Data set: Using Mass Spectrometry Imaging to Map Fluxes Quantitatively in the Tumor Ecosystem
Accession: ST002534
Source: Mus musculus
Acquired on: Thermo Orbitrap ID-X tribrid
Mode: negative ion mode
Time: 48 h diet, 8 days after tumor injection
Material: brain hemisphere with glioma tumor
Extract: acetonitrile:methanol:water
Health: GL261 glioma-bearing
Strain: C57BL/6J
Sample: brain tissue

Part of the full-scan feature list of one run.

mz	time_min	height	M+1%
253.050	6.91	1.9e3	-
149.034	6.94	1.6e4	19
96.969	6.94	8.4e3	-
134.036	6.94	3.3e3	-
174.088	6.97	3.6e4	-
563.082	6.97	2.6e4	32
131.083	6.97	2.5e4	11
135.018	6.97	2.0e4	-
145.014	6.97	1.3e4	-
568.100	6.97	9.3e3	-
146.017	6.97	8.9e3	-
562.080	6.97	8.5e3	-
175.092	6.97	8.4e3	-
567.096	6.97	6.8e3	-
564.082	6.97	6.6e3	-
133.009	6.97	4.0e3	-
103.059	6.97	2.7e3	-
196.070	6.97	1.9e3	-
258.039	6.97	1.9e3	-
558.065	7.00	3.2e4	27
267.036	7.00	2.1e4	-
561.076	7.00	8.9e3	-
566.093	7.00	8.2e3	-
232.940	7.00	7.0e3	-
569.103	7.00	5.6e3	56
154.996	7.00	4.9e3	-
133.020	7.00	3.5e3	-
300.049	7.00	3.4e3	-
102.028	7.00	2.7e3	-
281.037	7.00	2.0e3	-
103.031	7.00	2.0e3	-
303.012	7.00	1.9e3	-
614.101	7.03	3.7e4	-
612.095	7.03	3.3e4	-
615.106	7.03	2.7e4	-
145.014	7.03	2.7e4	-
116.928	7.03	2.5e4	-
611.091	7.03	2.4e4	-
616.108	7.03	2.2e4	-
617.112	7.03	2.1e4	-
610.089	7.03	1.9e4	-
146.017	7.03	1.8e4	-
609.085	7.03	1.5e4	-
101.024	7.03	1.5e4	-
278.135	7.03	1.1e4	-
280.142	7.03	1.1e4	-
147.021	7.03	9.7e3	-
277.132	7.03	9.2e3	-
193.035	7.03	9.1e3	-
279.138	7.03	8.5e3	-
172.958	7.03	8.3e3	-
104.043	7.03	7.6e3	-
154.062	7.03	7.0e3	-
276.128	7.03	6.2e3	-
85.030	7.03	6.1e3	-
275.125	7.03	5.7e3	-
306.547	7.03	4.9e3	-
148.024	7.03	4.7e3	-
99.020	7.03	3.8e3	-
307.049	7.03	3.7e3	-
334.126	7.03	3.2e3	-
305.042	7.03	3.1e3	-
175.025	7.03	2.9e3	-
307.550	7.03	2.7e3	-
308.553	7.03	2.6e3	54
174.947	7.03	2.3e3	-
308.052	7.03	2.3e3	-
93.009	7.03	1.9e3	-
352.057	7.06	3.2e4	-
613.099	7.06	3.2e4	-
606.075	7.06	2.2e4	43
618.116	7.06	1.9e4	-
619.119	7.06	1.6e4	-
620.123	7.06	1.4e4	-
608.083	7.06	1.4e4	-
353.060	7.06	1.3e4	-
174.957	7.06	1.3e4	-
196.893	7.06	1.3e4	-
351.053	7.06	1.2e4	-
350.050	7.06	1.2e4	-
354.063	7.06	1.1e4	-
621.125	7.06	1.0e4	52
230.991	7.06	5.4e3	-
355.067	7.06	4.8e3	40
305.544	7.06	4.6e3	-
306.046	7.06	4.3e3	-
87.009	7.06	4.1e3	-
234.914	7.06	4.0e3	-
302.534	7.06	2.8e3	-
304.540	7.06	2.4e3	-
304.038	7.06	1.8e3	-
273.038	7.06	1.8e3	-
161.009	7.06	1.8e3	-
239.115	7.10	1.4e4	20
80.963	7.10	8.2e3	-
243.028	7.10	6.9e3	-
158.925	7.10	6.2e3	-
141.015	7.10	4.3e3	-
243.129	7.10	3.1e3	-
242.125	7.10	3.1e3	-
334.880	7.13	1.2e4	-
390.900	7.13	9.0e3	-
445.019	7.13	5.5e3	-
140.917	7.13	2.6e3	-
314.905	7.13	2.5e3	-
328.996	7.13	2.0e3	-
180.952	7.13	2.0e3	-
531.923	7.16	7.1e3	-
414.848	7.16	6.0e3	-
433.945	7.16	4.7e3	-
78.964	7.16	3.4e3	-
194.941	7.16	2.6e3	-
586.856	7.16	1.8e3	-
158.925	7.19	2.7e4	-
390.902	7.19	1.2e4	-
512.826	7.19	1.0e4	-
610.803	7.19	7.4e3	-
219.978	7.19	5.2e3	-
335.967	7.19	5.0e3	-
629.900	7.19	2.8e3	-
555.868	7.19	2.6e3	-
488.880	7.19	2.6e3	-
281.032	7.19	2.5e3	-
326.989	7.19	1.9e3	-
432.042	7.22	1.9e4	-
430.037	7.22	1.6e4	-
429.034	7.22	1.6e4	-
433.047	7.22	1.4e4	-
524.002	7.22	8.9e3	33
523.998	7.22	7.7e3	38
434.051	7.22	7.4e3	-
531.916	7.22	5.1e3	-
346.057	7.22	4.6e3	-
433.940	7.22	4.4e3	-
529.019	7.22	4.2e3	48
118.951	7.22	4.0e3	-
96.977	7.22	3.6e3	-
412.884	7.22	3.5e3	-
527.013	7.22	3.2e3	-
92.022	7.22	3.0e3	-
529.012	7.22	3.0e3	-
351.074	7.22	2.9e3	-
78.962	7.22	2.8e3	-
96.973	7.22	2.6e3	-
130.999	7.22	2.6e3	-
93.019	7.22	2.4e3	-
621.979	7.22	2.2e3	-
528.016	7.22	2.1e3	-
78.966	7.22	1.9e3	-
530.016	7.22	1.9e3	-
370.910	7.22	1.8e3	-
140.010	7.25	2.5e4	-
115.003	7.25	1.3e4	-
555.859	7.25	2.8e3	-
334.881	7.28	9.8e3	-
117.010	7.28	7.4e3	-
322.045	7.28	5.4e3	-
96.960	7.28	3.8e3	-
179.052	7.28	2.5e3	-
327.062	7.28	1.8e3	-
174.957	7.31	1.8e4	-
333.060	7.31	1.1e4	19
336.070	7.31	8.8e3	-
87.009	7.31	6.8e3	-
93.019	7.31	3.2e3	-
272.934	7.31	2.9e3	-
238.977	7.31	2.4e3	-
326.059	7.31	1.8e3	-
254.914	7.34	2.9e4	-
174.947	7.34	2.7e4	-
236.903	7.34	2.5e4	-
161.045	7.34	2.0e4	8
207.013	7.34	1.8e4	-
185.076	7.34	1.5e4	-
163.025	7.34	1.4e4	7
118.014	7.34	9.0e3	-
71.014	7.34	8.2e3	-
216.929	7.34	7.5e3	-
179.052	7.34	6.2e3	-
314.880	7.34	6.1e3	-
314.906	7.34	3.7e3	-
278.032	7.34	3.0e3	-
231.994	7.34	3.0e3	-
156.936	7.34	2.7e3	-
99.009	7.34	2.5e3	-
141.019	7.34	2.2e3	-
119.017	7.34	2.2e3	-
321.064	7.37	2.6e4	-
262.033	7.37	2.3e4	-
322.067	7.37	2.1e4	-
265.043	7.37	1.5e4	-
135.028	7.37	1.5e4	-
260.026	7.37	1.4e4	-
261.030	7.37	1.2e4	-
128.035	7.37	9.5e3	-
323.071	7.37	9.0e3	-
276.025	7.37	7.9e3	-
225.062	7.37	7.5e3	-
263.036	7.37	7.5e3	-
264.040	7.37	6.9e3	-
